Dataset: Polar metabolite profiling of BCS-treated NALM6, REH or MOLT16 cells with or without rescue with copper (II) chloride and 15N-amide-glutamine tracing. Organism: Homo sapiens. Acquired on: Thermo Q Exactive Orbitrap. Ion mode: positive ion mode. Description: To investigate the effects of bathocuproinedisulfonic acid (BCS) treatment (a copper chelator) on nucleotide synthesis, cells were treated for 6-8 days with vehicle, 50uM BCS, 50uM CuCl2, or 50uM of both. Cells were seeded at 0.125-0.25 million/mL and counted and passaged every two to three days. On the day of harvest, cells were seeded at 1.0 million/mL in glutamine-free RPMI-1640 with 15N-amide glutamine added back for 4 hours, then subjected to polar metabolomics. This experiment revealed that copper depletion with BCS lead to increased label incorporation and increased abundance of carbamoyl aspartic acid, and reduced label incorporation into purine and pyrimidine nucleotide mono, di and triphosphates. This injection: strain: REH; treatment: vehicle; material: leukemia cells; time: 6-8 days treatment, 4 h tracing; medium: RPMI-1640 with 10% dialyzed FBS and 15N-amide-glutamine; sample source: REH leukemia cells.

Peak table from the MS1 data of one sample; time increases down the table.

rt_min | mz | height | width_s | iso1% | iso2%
8.17 | 221.065 | 1.1e5 | 12 | - | -
8.17 | 400.088 | 1.1e5 | 7 | - | -
8.17 | 170.045 | 1.1e5 | 36 | - | -
8.17 | 377.165 | 1.1e5 | 27 | - | -
8.17 | 72.044 | 9.7e4 | 12 | - | -
8.17 | 170.118 | 9.7e4 | 9 | - | -
8.17 | 185.104 | 9.0e4 | 27 | - | -
8.17 | 128.107 | 8.4e4 | 64 | - | -
8.17 | 167.053 | 7.1e4 | 7 | - | -
8.20 | 214.071 | 5.2e5 | 22 | - | -
8.20 | 186.076 | 3.4e5 | 7 | - | -
8.20 | 216.050 | 3.3e5 | 10 | - | -
8.20 | 243.047 | 3.2e5 | 12 | - | -
8.20 | 287.086 | 1.9e5 | 24 | - | -
8.20 | 403.097 | 1.8e5 | 37 | - | -
8.20 | 746.603 | 1.8e5 | 21 | - | -
8.20 | 271.092 | 1.4e5 | 15 | - | -
8.20 | 417.113 | 1.2e5 | 15 | - | -
8.20 | 289.102 | 1.0e5 | 40 | - | -
8.20 | 150.027 | 9.2e4 | 21 | - | -
8.20 | 306.128 | 9.1e4 | 13 | - | -
8.20 | 279.118 | 7.6e4 | 13 | - | -
8.22 | 256.045 | 6.9e5 | 13 | - | -
8.22 | 123.055 | 6.9e5 | 12 | - | -
8.22 | 359.038 | 4.0e5 | 22 | - | -
8.22 | 149.035 | 4.0e5 | 12 | - | -
8.22 | 344.089 | 3.3e5 | 9 | 29 | -
8.22 | 127.050 | 3.2e5 | 13 | - | -
8.22 | 109.040 | 2.4e5 | 13 | - | -
8.22 | 760.578 | 2.4e5 | 9 | - | -
8.22 | 295.112 | 2.2e5 | 12 | - | -
8.22 | 145.100 | 2.0e5 | 19 | - | -
8.22 | 169.061 | 1.9e5 | 10 | - | -
8.22 | 353.086 | 1.8e5 | 15 | - | -
8.22 | 215.055 | 1.7e5 | 38 | - | -
8.22 | 186.053 | 1.6e5 | 10 | - | -
8.22 | 179.082 | 1.0e5 | 30 | - | -
8.22 | 168.069 | 8.8e4 | 36 | - | -
8.22 | 94.053 | 7.6e4 | 13 | - | -
8.25 | 153.077 | 8.4e5 | 21 | - | -
8.25 | 160.061 | 6.8e5 | 24 | - | -
8.25 | 151.050 | 1.3e5 | 13 | - | -
8.25 | 192.041 | 1.2e5 | 10 | - | -
8.27 | 139.119 | 9.1e4 | 13 | - | -
8.29 | 74.097 | 5.5e5 | 6 | - | -
8.32 | 166.109 | 6.2e5 | 89 | - | -
8.32 | 124.083 | 5.5e5 | 24 | - | -
8.32 | 124.124 | 3.3e5 | 15 | - | -
8.32 | 82.053 | 1.3e5 | 9 | - | -
8.32 | 121.064 | 9.9e4 | 9 | - | -
8.34 | 235.092 | 8.3e5 | 18 | - | -
8.34 | 247.057 | 8.2e5 | 13 | - | -
8.34 | 276.070 | 8.2e5 | 19 | - | -
8.34 | 190.071 | 7.7e5 | 18 | - | -
8.34 | 298.093 | 6.7e5 | 9 | - | -
8.34 | 303.048 | 5.6e5 | 9 | - | -
8.34 | 260.076 | 5.2e5 | 35 | - | -
8.34 | 85.076 | 4.8e5 | 10 | - | -
8.34 | 305.097 | 4.7e5 | 16 | - | -
8.34 | 305.000 | 3.9e5 | 10 | - | -
8.34 | 172.061 | 3.8e5 | 40 | - | -
8.34 | 143.045 | 3.8e5 | 21 | - | -
8.34 | 180.087 | 3.7e5 | 15 | - | -
8.34 | 472.110 | 3.5e5 | 9 | - | -
8.34 | 174.076 | 3.1e5 | 19 | - | -
8.34 | 347.088 | 2.8e5 | 15 | - | -
8.34 | 244.081 | 2.6e5 | 10 | - | -
8.34 | 430.090 | 2.6e5 | 25 | - | -
8.34 | 399.087 | 2.1e5 | 10 | - | -
8.34 | 262.102 | 2.0e5 | 10 | - | -
8.34 | 332.096 | 2.0e5 | 18 | - | -
8.34 | 297.097 | 1.9e5 | 7 | - | -
8.34 | 177.088 | 1.8e5 | 16 | - | -
8.34 | 308.096 | 1.8e5 | 19 | - | -
8.34 | 196.061 | 1.7e5 | 22 | - | -
8.34 | 333.059 | 1.5e5 | 7 | - | -
8.34 | 125.035 | 1.5e5 | 7 | - | -
8.34 | 227.183 | 1.4e5 | 55 | - | -
8.34 | 330.047 | 1.4e5 | 13 | - | -
8.34 | 290.098 | 1.4e5 | 16 | - | -
8.34 | 177.051 | 1.4e5 | 9 | - | -
8.34 | 278.026 | 1.2e5 | 18 | - | -
8.34 | 500.105 | 1.2e5 | 12 | - | -
8.34 | 163.050 | 1.1e5 | 22 | - | -
8.34 | 246.097 | 1.0e5 | 15 | - | -
8.34 | 370.042 | 9.1e4 | 6 | - | -
8.37 | 326.088 | 5.8e5 | 13 | - | -
8.37 | 331.043 | 4.4e5 | 13 | - | -
8.37 | 216.087 | 2.6e5 | 19 | - | -
8.37 | 126.055 | 2.5e5 | 19 | - | -
8.37 | 181.061 | 2.1e5 | 12 | - | -
8.37 | 227.103 | 1.9e5 | 16 | - | -
8.37 | 98.048 | 1.9e5 | 12 | - | -
8.37 | 269.039 | 1.7e5 | 15 | - | -
8.37 | 325.091 | 1.7e5 | 10 | - | -
8.37 | 302.052 | 1.5e5 | 10 | - | -
8.37 | 249.060 | 1.2e5 | 7 | - | -
8.37 | 96.056 | 1.1e5 | 15 | - | -
8.37 | 328.103 | 1.1e5 | 7 | - | -
8.37 | 182.045 | 9.7e4 | 22 | - | -
8.39 | 206.102 | 5.1e5 | 28 | - | -
8.39 | 280.115 | 2.2e5 | 18 | - | -
8.39 | 192.043 | 1.7e5 | 15 | - | -
8.39 | 128.144 | 1.6e5 | 9 | - | -
8.39 | 392.117 | 1.4e5 | 25 | - | -
8.39 | 309.226 | 9.2e4 | 13 | - | -
8.42 | 262.091 | 4.7e5 | 19 | - | -
8.42 | 666.131 | 4.1e5 | 9 | 27 | -
8.42 | 258.059 | 3.6e5 | 19 | - | -
8.42 | 140.034 | 3.4e5 | 13 | - | -
8.42 | 199.072 | 3.3e5 | 10 | - | -
8.42 | 234.061 | 3.1e5 | 18 | - | -
8.42 | 277.102 | 3.0e5 | 18 | - | -
8.42 | 315.079 | 2.9e5 | 18 | - | -
8.42 | 194.055 | 2.7e5 | 24 | - | -
8.42 | 280.102 | 2.5e5 | 19 | - | -
8.42 | 317.096 | 2.5e5 | 16 | - | -
8.42 | 239.066 | 2.4e5 | 25 | - | -
8.42 | 192.042 | 2.3e5 | 16 | - | -
8.42 | 320.096 | 2.2e5 | 13 | - | -
8.42 | 333.092 | 2.1e5 | 15 | - | -
8.42 | 300.993 | 1.9e5 | 12 | - | -
8.42 | 227.066 | 1.8e5 | 22 | - | -
8.42 | 359.071 | 1.7e5 | 13 | - | -
8.42 | 377.117 | 1.7e5 | 19 | - | -
8.42 | 301.102 | 1.7e5 | 32 | - | -
8.42 | 463.119 | 1.7e5 | 16 | - | -
8.42 | 335.107 | 1.6e5 | 46 | - | -
8.42 | 378.102 | 1.6e5 | 32 | - | -
8.42 | 213.087 | 1.5e5 | 44 | - | -
8.42 | 407.020 | 1.4e5 | 15 | - | -
8.42 | 242.066 | 1.4e5 | 19 | - | -
8.42 | 380.117 | 1.3e5 | 19 | - | -
8.42 | 285.071 | 1.3e5 | 19 | - | -
8.42 | 357.080 | 1.3e5 | 9 | - | -
8.42 | 212.056 | 1.2e5 | 21 | - | -
8.42 | 276.090 | 1.2e5 | 10 | - | -
8.42 | 377.165 | 1.1e5 | 12 | - | -
8.42 | 380.166 | 1.1e5 | 44 | - | -
8.42 | 349.075 | 1.0e5 | 9 | - | -
8.42 | 198.186 | 1.0e5 | 6 | - | -
8.42 | 282.081 | 9.8e4 | 28 | - | -
8.42 | 277.128 | 9.4e4 | 7 | - | -
8.42 | 373.122 | 9.3e4 | 27 | - | -
8.42 | 361.086 | 9.2e4 | 12 | - | -
8.42 | 310.111 | 8.8e4 | 32 | - | -
8.44 | 261.071 | 3.5e5 | 16 | - | -
8.44 | 397.073 | 3.3e5 | 13 | - | -
8.44 | 289.053 | 3.2e5 | 21 | - | -
8.44 | 195.136 | 2.7e5 | 34 | - | -
8.44 | 322.105 | 2.3e5 | 12 | - | -
8.44 | 301.052 | 1.6e5 | 19 | - | -
8.44 | 680.474 | 1.3e5 | 41 | - | -
8.44 | 330.080 | 1.2e5 | 10 | - | -
8.44 | 276.195 | 9.1e4 | 16 | - | -
8.49 | 291.051 | 4.7e5 | 12 | - | -
8.49 | 288.070 | 4.6e5 | 15 | - | -
8.49 | 319.076 | 4.2e5 | 13 | - | -
8.49 | 313.033 | 3.7e5 | 12 | - | -
8.49 | 318.080 | 3.5e5 | 16 | - | -
8.49 | 204.050 | 3.4e5 | 16 | - | -
8.49 | 336.072 | 2.8e5 | 13 | - | -
8.49 | 341.027 | 2.4e5 | 10 | - | -
8.49 | 372.139 | 2.4e5 | 19 | - | -
8.49 | 144.029 | 2.3e5 | 19 | - | -
8.49 | 183.077 | 2.2e5 | 27 | - | -
8.49 | 270.060 | 2.0e5 | 15 | - | -
8.49 | 319.112 | 2.0e5 | 19 | - | -
8.49 | 291.081 | 1.8e5 | 21 | - | -
8.49 | 344.058 | 1.7e5 | 18 | - | -
8.49 | 563.110 | 1.6e5 | 10 | - | -
8.49 | 338.341 | 1.1e5 | 22 | - | -
8.49 | 329.005 | 1.0e5 | 15 | - | -
8.49 | 279.090 | 9.4e4 | 13 | - | -
8.52 | 248.076 | 5.5e5 | 21 | - | -
8.52 | 202.071 | 3.9e5 | 19 | - | -
8.52 | 142.050 | 3.7e5 | 19 | - | -
8.52 | 246.060 | 3.1e5 | 19 | - | -
8.52 | 308.077 | 3.1e5 | 10 | - | -
8.52 | 218.066 | 3.0e5 | 19 | - | -
8.52 | 188.056 | 2.6e5 | 19 | - | -
8.52 | 103.087 | 2.3e5 | 28 | - | -
8.52 | 234.077 | 2.2e5 | 13 | - | -
8.52 | 337.030 | 2.1e5 | 15 | - | -
8.52 | 160.024 | 2.1e5 | 19 | - | -
8.52 | 144.982 | 2.0e5 | 18 | - | -
8.52 | 324.091 | 1.7e5 | 19 | - | -
8.52 | 273.071 | 1.7e5 | 21 | - | -
8.52 | 196.074 | 1.6e5 | 10 | - | -
8.52 | 271.042 | 1.4e5 | 13 | - | -
8.52 | 200.017 | 1.4e5 | 15 | - | -
8.52 | 245.113 | 1.3e5 | 32 | - | -
8.52 | 130.098 | 1.3e5 | 31 | - | -
8.52 | 273.058 | 1.2e5 | 10 | - | -
8.52 | 354.102 | 1.0e5 | 18 | - | -
8.52 | 124.077 | 7.5e4 | 15 | - | -
8.54 | 210.061 | 8.1e5 | 6 | - | -
8.54 | 173.056 | 8.0e5 | 18 | - | -
8.54 | 100.112 | 8.0e5 | 7 | - | -
8.54 | 220.082 | 6.7e5 | 22 | - | -
